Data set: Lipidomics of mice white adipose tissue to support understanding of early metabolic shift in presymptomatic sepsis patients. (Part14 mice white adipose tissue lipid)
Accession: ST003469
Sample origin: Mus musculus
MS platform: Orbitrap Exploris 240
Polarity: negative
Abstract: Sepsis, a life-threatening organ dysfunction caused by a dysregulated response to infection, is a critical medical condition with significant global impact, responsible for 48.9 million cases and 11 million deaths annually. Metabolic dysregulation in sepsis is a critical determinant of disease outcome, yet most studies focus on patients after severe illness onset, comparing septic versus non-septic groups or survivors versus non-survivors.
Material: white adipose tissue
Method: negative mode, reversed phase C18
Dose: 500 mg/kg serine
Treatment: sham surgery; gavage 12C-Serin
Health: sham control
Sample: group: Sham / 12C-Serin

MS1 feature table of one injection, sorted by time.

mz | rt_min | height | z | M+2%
938.475 | 7.72 | 5.9e4 | 1 | -
221.025 | 7.73 | 4.5e5 | - | -
938.534 | 7.73 | 2.6e5 | 1 | 16
204.974 | 7.73 | 1.7e5 | - | -
313.968 | 7.73 | 1.7e5 | - | -
860.517 | 7.73 | 1.5e5 | - | -
993.486 | 7.73 | 1.3e5 | 1 | -
900.120 | 7.73 | 1.0e5 | - | -
607.328 | 7.73 | 9.9e4 | - | -
948.490 | 7.73 | 7.1e4 | - | -
271.007 | 7.73 | 6.4e4 | - | -
1058.465 | 7.73 | 6.2e4 | - | -
261.892 | 7.74 | 3.2e5 | - | -
225.897 | 7.74 | 2.7e5 | - | -
512.166 | 7.74 | 1.9e5 | - | -
1062.477 | 7.74 | 1.7e5 | 1 | -
898.080 | 7.74 | 1.4e5 | 1 | -
1007.535 | 7.74 | 1.1e5 | 1 | -
890.090 | 7.74 | 9.9e4 | - | -
1061.475 | 7.74 | 9.9e4 | - | -
626.253 | 7.74 | 8.9e4 | 1 | 55
307.898 | 7.74 | 7.2e4 | - | -
1123.445 | 7.74 | 5.9e4 | 1 | -
299.002 | 7.75 | 3.0e5 | - | -
954.507 | 7.75 | 7.4e4 | 1 | -
263.889 | 7.76 | 2.1e5 | - | -
522.195 | 7.76 | 8.3e4 | - | -
265.850 | 7.76 | 7.7e4 | - | -
1198.450 | 7.76 | 5.9e4 | - | -
341.049 | 7.77 | 3.1e5 | - | -
504.135 | 7.77 | 1.6e5 | - | -
492.109 | 7.78 | 1.4e5 | - | -
297.869 | 7.78 | 1.1e5 | - | -
502.138 | 7.79 | 2.4e5 | - | -
688.492 | 7.80 | 1.5e5 | 1 | -
231.918 | 7.81 | 2.1e5 | - | -
221.889 | 7.82 | 1.6e5 | - | -
212.911 | 7.82 | 1.0e5 | - | -
223.886 | 7.82 | 6.8e4 | - | -
225.798 | 7.82 | 6.1e4 | - | -
